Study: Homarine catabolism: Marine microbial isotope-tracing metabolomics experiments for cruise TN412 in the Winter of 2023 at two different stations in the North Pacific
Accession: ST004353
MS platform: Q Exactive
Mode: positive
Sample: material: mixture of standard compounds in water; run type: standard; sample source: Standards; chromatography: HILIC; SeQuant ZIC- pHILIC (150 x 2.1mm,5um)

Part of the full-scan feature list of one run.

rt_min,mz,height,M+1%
9.41,105.055,8.5e4,-
9.41,112.062,4.4e4,-
9.41,163.033,3.3e4,-
9.41,245.096,2.8e4,-
9.43,207.106,6.7e4,-
9.43,191.111,4.5e4,-
9.43,296.171,3.7e4,-
9.43,228.232,3.1e4,-
9.43,338.181,3.0e4,-
9.43,215.102,2.9e4,-
9.43,221.023,2.7e4,-
9.44,94.546,8.8e4,-
9.44,143.049,8.3e4,-
9.44,252.144,7.1e4,-
9.44,261.121,5.2e4,-
9.44,202.109,3.3e4,-
9.44,146.093,3.3e4,-
9.44,269.011,2.6e4,-
9.46,116.082,3.1e4,-
9.47,137.984,3.3e4,-
9.47,226.937,3.2e4,-
9.49,124.004,3.6e4,-
9.49,195.975,3.3e4,-
9.49,191.093,2.8e4,-
9.49,340.029,2.8e4,-
9.49,298.097,2.7e4,-
9.50,186.944,1.2e5,-
9.50,106.087,1.2e5,-
9.50,274.057,9.4e4,-
9.50,241.004,3.1e4,-
9.50,163.076,3.1e4,-
9.50,135.102,2.9e4,-
9.50,313.996,2.8e4,-
9.52,316.189,3.9e4,-
9.52,207.059,3.0e4,-
9.53,139.098,4.6e4,-
9.53,197.104,2.9e4,-
9.53,134.071,2.8e4,-
9.53,259.148,2.5e4,-
9.55,399.109,3.5e4,-
9.57,215.088,3.0e4,-
9.58,284.197,4.1e4,-
9.58,150.027,3.0e4,-
9.60,117.068,8.3e4,-
9.60,383.218,3.9e4,-
9.61,95.050,1.4e5,-
9.61,105.045,4.7e4,-
9.61,226.180,3.3e4,-
9.61,339.265,3.2e4,-
9.63,141.000,1.4e5,-
9.63,220.093,8.7e4,-
9.63,218.025,6.2e4,-
9.63,88.113,5.9e4,-
9.63,112.051,5.2e4,-
9.63,248.170,3.8e4,-
9.64,219.059,5.3e4,-
9.64,98.060,4.2e4,-
9.64,123.007,3.9e4,-
9.64,234.185,3.7e4,-
9.64,68.050,3.7e4,-
9.64,89.035,2.8e4,-
9.64,199.181,2.5e4,-
9.66,481.115,1.8e5,-
9.66,117.068,1.5e5,-
9.66,411.109,1.5e5,-
9.66,424.104,1.4e5,-
9.66,115.747,4.6e4,-
9.66,160.035,3.8e4,-
9.66,116.396,3.5e4,-
9.66,88.051,3.3e4,-
9.67,298.097,2.9e4,-
9.69,327.159,1.6e5,-
9.69,157.097,1.1e5,-
9.69,217.089,3.7e4,-
9.69,164.137,2.9e4,-
9.71,226.045,1.1e5,-
9.72,248.027,3.2e4,-
9.72,108.081,2.9e4,-
9.74,285.070,6.9e4,-
9.74,284.036,5.6e4,-
9.74,222.113,4.5e4,-
9.74,153.139,3.5e4,-
9.74,392.288,2.8e4,-
9.75,95.044,1.5e5,-
9.75,286.104,1.0e5,-
9.75,432.062,5.4e4,-
9.77,149.082,2.3e5,-
9.77,199.042,2.1e5,-
9.77,126.066,2.0e5,-
9.77,193.109,2.0e5,-
9.77,143.049,1.9e5,-
9.77,232.155,1.8e5,-
9.77,111.056,1.8e5,-
9.77,99.067,1.8e5,-
9.77,152.082,1.7e5,-
9.77,114.067,1.7e5,-
9.77,167.093,1.7e5,-
9.77,155.093,1.7e5,-
9.77,170.093,1.6e5,-
9.77,138.066,1.6e5,-
9.77,178.109,1.6e5,-
9.77,169.108,1.6e5,-
9.77,109.076,1.6e5,-
9.77,123.056,1.6e5,-
9.77,117.066,1.5e5,-
9.77,113.071,1.5e5,-
9.77,165.114,1.5e5,-
9.77,194.104,1.5e5,-
9.77,156.077,1.5e5,-
9.77,220.120,1.5e5,-
9.77,84.012,1.4e5,-
9.77,164.093,1.4e5,-
9.77,139.098,1.4e5,-
9.77,166.098,1.3e5,-
9.77,128.082,1.3e5,-
9.77,111.092,1.3e5,-
9.77,83.015,1.3e5,-
9.77,126.103,1.3e5,-
9.77,166.123,1.2e5,-
9.77,206.103,1.2e5,-
9.77,225.021,1.2e5,-
9.77,108.056,1.1e5,-
9.77,146.093,1.1e5,-
9.77,209.103,1.1e5,-
9.77,176.093,1.1e5,-
9.77,165.077,1.1e5,-
9.77,161.082,1.0e5,-
9.77,141.077,1.0e5,-
9.77,131.082,9.4e4,-
9.77,195.088,9.3e4,-
9.77,100.051,9.0e4,-
9.77,127.087,8.4e4,-
9.77,153.077,8.0e4,-
9.77,96.056,7.7e4,-
9.77,143.082,7.6e4,-
9.77,121.065,7.1e4,-
9.77,236.113,6.9e4,-
9.77,158.093,6.9e4,-
9.77,107.061,6.8e4,-
9.77,102.022,6.7e4,-
9.77,244.118,6.6e4,-
9.77,195.123,6.4e4,-
9.77,270.148,5.8e4,-
9.77,120.054,5.7e4,-
9.77,234.135,5.3e4,-
9.77,112.051,5.3e4,-
9.77,101.025,5.2e4,-
9.77,127.050,5.1e4,-
9.77,174.077,5.1e4,-
9.77,142.055,4.3e4,-
9.77,313.001,3.9e4,-
9.77,168.044,3.9e4,-
9.78,227.079,1.5e5,-
9.78,112.076,6.0e4,-
9.78,96.045,4.6e4,-
9.78,73.533,3.5e4,-
9.78,230.248,3.5e4,-
9.78,112.421,3.2e4,-
9.78,77.039,2.8e4,-
9.78,102.128,2.5e4,-
9.80,96.089,2.3e5,-
9.80,377.240,1.1e5,-
9.80,399.222,7.8e4,-
9.80,422.193,7.6e4,-
9.80,166.084,4.7e4,-
9.80,400.211,4.2e4,-
9.80,111.805,3.8e4,-
9.80,188.450,3.8e4,-
9.81,190.121,2.2e5,-
9.81,233.087,1.1e5,-
9.81,353.936,6.2e4,-
9.81,247.176,6.0e4,-
9.81,114.055,5.8e4,-
9.81,147.113,5.0e4,-
9.81,251.085,4.9e4,-
9.81,313.176,4.2e4,-
9.81,163.075,2.8e4,-
9.81,131.118,2.6e4,-
9.83,143.118,1.6e5,-
9.83,252.119,1.6e5,16
9.83,439.104,4.2e4,-
9.83,149.100,3.5e4,-
9.84,91.051,3.6e4,-
9.84,112.175,3.3e4,-
9.86,89.080,2.5e4,-
9.88,112.062,4.8e4,-
9.88,254.100,3.1e4,-
9.88,171.138,2.9e4,-
9.88,292.036,2.8e4,-
9.89,138.103,4.3e4,-
9.89,88.051,3.9e4,-
9.89,295.114,3.2e4,-
9.91,197.009,1.8e5,-
9.91,80.948,5.4e4,-
9.91,184.030,4.7e4,-
9.91,101.026,3.4e4,-
9.91,276.082,3.1e4,-
9.91,135.067,3.0e4,-
9.91,107.071,2.8e4,-
9.92,183.029,1.7e5,-
9.92,154.098,9.8e4,-
9.92,179.093,9.7e4,-
9.92,153.077,7.4e4,-
9.92,165.077,7.2e4,-
9.92,181.109,6.2e4,-
9.92,175.098,5.7e4,-
9.92,231.983,4.2e4,-
9.92,143.004,3.6e4,-
9.92,150.103,3.5e4,-
9.92,197.104,2.7e4,-
9.92,168.077,2.7e4,-
9.94,292.023,2.8e4,-
9.94,277.088,2.6e4,-
9.95,256.166,2.7e4,-
9.97,226.108,4.4e4,-
9.97,216.095,2.7e4,-
9.97,173.082,2.7e4,-
9.98,141.000,1.7e5,-
9.98,93.041,4.1e4,-
9.98,343.296,3.2e4,-
10.00,94.546,1.0e5,-
10.03,177.055,5.5e4,-
10.03,158.154,3.5e4,-
10.04,128.954,2.2e5,-
10.04,275.091,1.3e5,-
10.04,106.087,1.0e5,-
10.04,112.051,4.8e4,-
10.06,60.058,5.3e4,-
10.06,241.004,3.7e4,-
10.06,383.218,3.5e4,-
10.06,99.092,2.8e4,-
10.07,137.984,5.1e4,-
10.07,193.134,4.3e4,-
10.07,208.120,4.1e4,-
10.09,306.118,1.3e5,-
10.09,126.041,4.8e4,-
10.09,336.326,4.0e4,-
10.09,117.103,3.6e4,-
10.09,171.138,3.0e4,-
10.10,197.008,2.3e5,-
10.10,140.082,1.7e5,-
10.10,102.067,1.2e5,-
10.10,111.039,7.7e4,-
10.10,89.072,7.5e4,-
10.10,163.098,7.3e4,-
10.10,182.092,6.0e4,-
10.10,268.007,4.7e4,-
10.10,168.057,4.6e4,-
10.10,142.054,4.6e4,-
10.10,141.077,4.5e4,-
10.10,87.092,4.2e4,-
10.10,182.024,4.2e4,-
10.10,187.144,4.1e4,-
10.10,176.093,3.9e4,-
10.10,73.065,3.1e4,-
10.12,218.139,9.7e4,-
10.12,129.066,6.7e4,-
10.12,103.051,5.6e4,-
10.12,96.958,5.4e4,-
10.12,123.007,4.4e4,-
10.12,202.109,3.5e4,-
10.13,102.055,1.4e5,-
10.13,445.165,9.3e4,-
10.13,263.234,8.8e4,-
10.13,75.027,8.2e4,-
10.13,261.030,6.6e4,-
10.13,416.034,4.6e4,-
10.15,141.000,1.8e5,-
10.15,229.049,1.5e5,-
10.15,228.015,1.2e5,-
10.15,74.024,1.0e5,-
10.16,210.017,1.3e5,-
10.16,101.060,7.1e4,-
10.16,167.053,6.4e4,-
10.16,313.143,6.4e4,-
10.16,262.352,5.7e4,-
10.16,195.123,3.0e4,-
10.18,279.159,4.7e4,-
10.18,151.023,4.6e4,-
10.18,112.175,4.2e4,-
10.18,140.107,3.4e4,-
10.18,101.026,3.4e4,-
10.18,205.108,2.9e4,-
10.20,399.110,5.2e4,-
10.20,324.077,5.1e4,-
10.20,88.051,4.6e4,-
10.21,124.037,5.2e4,-
10.21,198.185,4.0e4,-
10.21,150.027,3.7e4,-
10.23,204.054,4.1e4,-
10.24,239.022,9.3e4,-
10.26,324.166,8.6e4,-
10.26,259.058,6.9e4,-
10.26,219.989,5.5e4,-
10.26,124.004,5.1e4,-
10.26,152.047,5.0e4,-
10.26,98.061,4.3e4,-
10.26,163.033,4.1e4,-
10.26,162.929,4.0e4,-
10.27,122.081,1.7e5,-
10.27,304.151,7.0e4,-
10.27,284.197,2.7e4,-
10.29,221.102,1.7e5,-
10.29,318.112,5.7e4,-
10.29,111.067,5.1e4,-
10.29,112.050,4.1e4,-
10.29,167.068,3.9e4,-
10.30,211.058,2.0e5,-
10.30,171.065,1.3e5,-
10.30,128.071,7.6e4,-
10.30,454.172,5.3e4,-
10.32,194.118,1.3e5,-
10.32,282.155,8.8e4,-
10.32,101.108,4.6e4,-
10.32,234.134,3.9e4,-
10.33,163.110,2.3e5,-
10.33,156.138,7.4e4,-
10.35,387.136,1.2e5,-
10.35,161.578,3.9e4,-
10.36,407.098,1.5e5,-
10.36,93.070,1.1e5,-
10.36,123.992,3.7e4,-
10.38,140.082,1.6e5,-
10.38,102.034,1.2e5,-
10.38,140.004,9.5e4,-
10.38,163.033,4.9e4,-
10.38,250.075,4.8e4,-
10.39,147.115,1.9e5,-
10.39,597.220,1.5e5,-
10.39,60.082,6.2e4,-
10.39,132.102,5.8e4,-
10.41,88.022,1.0e5,-
10.41,146.578,6.0e4,-
10.41,116.107,5.9e4,-
10.41,429.093,4.1e4,-
10.41,97.089,3.2e4,-
10.42,635.110,2.1e5,27
10.42,113.110,1.3e5,-
10.42,158.015,6.7e4,-
10.42,240.142,6.4e4,-
10.42,470.107,4.9e4,-
10.42,167.047,3.3e4,-
10.44,229.104,1.1e5,-
10.44,598.214,6.1e4,-
10.44,251.985,5.7e4,-
10.44,226.108,5.0e4,-
10.44,111.805,3.9e4,-
10.45,211.094,2.2e5,-
10.45,336.326,5.1e4,-
10.45,315.159,2.6e4,-
10.47,94.546,9.9e4,-
10.47,95.050,6.2e4,-
10.47,195.974,4.7e4,-
10.47,137.984,4.2e4,-
10.48,111.092,5.0e4,-
10.48,168.069,4.1e4,-
10.48,193.134,3.7e4,-
10.48,114.128,3.1e4,-
10.48,69.045,3.1e4,-
10.50,142.052,1.3e5,-
10.50,293.124,5.5e4,-
10.50,99.075,2.6e4,-
10.51,270.148,3.9e4,-
10.51,223.987,3.2e4,-
10.51,256.165,3.0e4,-
10.51,216.096,3.0e4,-
10.51,199.170,2.8e4,-
10.51,172.097,2.8e4,-
10.51,257.267,2.5e4,-
10.53,219.989,3.4e4,-
10.53,338.056,3.0e4,-
10.53,112.050,2.6e4,-
10.55,161.096,5.5e4,-
10.55,221.023,3.0e4,-
10.55,77.039,2.5e4,-
10.56,150.027,3.3e4,-
10.56,91.051,2.8e4,-
10.56,97.089,2.7e4,-
10.58,222.047,5.0e4,-
10.58,199.181,2.9e4,-
10.58,368.017,2.5e4,-
10.59,240.058,1.4e5,-
10.59,203.015,8.3e4,-
10.59,262.040,7.4e4,-
10.59,286.985,3.6e4,-
10.59,361.047,3.5e4,-
10.59,165.062,3.0e4,-
10.59,316.188,2.8e4,-
10.61,221.013,5.7e4,-
10.61,274.274,5.2e4,-
10.61,142.061,4.6e4,-
10.61,280.038,3.8e4,-
10.61,114.128,2.8e4,-
10.61,143.082,2.6e4,-
10.62,101.026,3.8e4,-
10.62,198.185,3.7e4,-
10.62,118.035,3.4e4,-
10.64,94.546,9.6e4,-
10.64,179.093,4.5e4,-
10.64,167.068,2.6e4,-
